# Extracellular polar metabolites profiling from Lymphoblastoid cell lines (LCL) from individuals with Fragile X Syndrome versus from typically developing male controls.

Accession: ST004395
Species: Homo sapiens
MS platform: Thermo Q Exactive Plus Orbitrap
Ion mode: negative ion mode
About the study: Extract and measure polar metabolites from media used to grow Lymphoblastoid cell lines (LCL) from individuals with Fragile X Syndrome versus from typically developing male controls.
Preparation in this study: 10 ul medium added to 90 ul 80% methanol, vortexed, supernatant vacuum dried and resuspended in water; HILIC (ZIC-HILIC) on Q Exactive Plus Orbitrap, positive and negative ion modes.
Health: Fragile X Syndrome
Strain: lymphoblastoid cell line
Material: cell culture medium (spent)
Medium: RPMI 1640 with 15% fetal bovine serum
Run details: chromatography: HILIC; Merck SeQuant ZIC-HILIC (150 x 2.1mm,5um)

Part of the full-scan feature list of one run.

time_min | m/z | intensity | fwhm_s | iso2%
2.68 | 84.044 | 4.6e4 | 15 | -
2.71 | 74.023 | 4.2e5 | 39 | -
2.71 | 76.003 | 3.4e5 | 22 | -
2.71 | 165.055 | 3.4e5 | 22 | -
2.71 | 125.023 | 2.5e5 | 13 | -
2.71 | 98.035 | 1.8e5 | 48 | -
2.71 | 115.014 | 1.6e5 | 20 | -
2.71 | 79.029 | 1.4e5 | 22 | -
2.71 | 100.003 | 1.2e5 | 26 | -
2.71 | 100.998 | 1.0e5 | 22 | -
2.71 | 147.055 | 1.0e5 | 33 | -
2.71 | 84.019 | 1.0e5 | 13 | -
2.71 | 154.061 | 9.7e4 | 26 | -
2.71 | 119.035 | 9.6e4 | 32 | -
2.71 | 140.034 | 9.5e4 | 15 | -
2.71 | 207.088 | 8.3e4 | 13 | -
2.71 | 164.065 | 8.2e4 | 23 | -
2.71 | 215.057 | 8.0e4 | 4 | -
2.71 | 112.003 | 7.4e4 | 44 | -
2.71 | 242.068 | 7.4e4 | 4 | -
2.71 | 215.068 | 7.4e4 | 23 | -
2.71 | 72.992 | 7.1e4 | 13 | -
2.71 | 96.044 | 6.9e4 | 13 | -
2.71 | 125.071 | 6.4e4 | 44 | -
2.71 | 83.032 | 6.0e4 | 9 | -
2.71 | 150.001 | 6.0e4 | 10 | -
2.71 | 112.014 | 6.0e4 | 19 | -
2.71 | 121.003 | 6.0e4 | 20 | -
2.71 | 135.944 | 5.8e4 | 49 | -
2.71 | 136.039 | 5.5e4 | 7 | -
2.71 | 127.075 | 5.1e4 | 7 | -
2.71 | 180.041 | 4.9e4 | 6 | -
2.71 | 168.077 | 4.7e4 | 17 | -
2.73 | 371.060 | 2.2e5 | 16 | 4
2.73 | 213.185 | 6.9e4 | 54 | -
2.73 | 135.044 | 5.4e4 | 7 | -
2.75 | 113.023 | 5.7e4 | 13 | -
2.78 | 165.978 | 1.6e5 | 9 | -
2.78 | 118.926 | 5.7e4 | 22 | -
2.80 | 131.070 | 1.2e5 | 29 | -
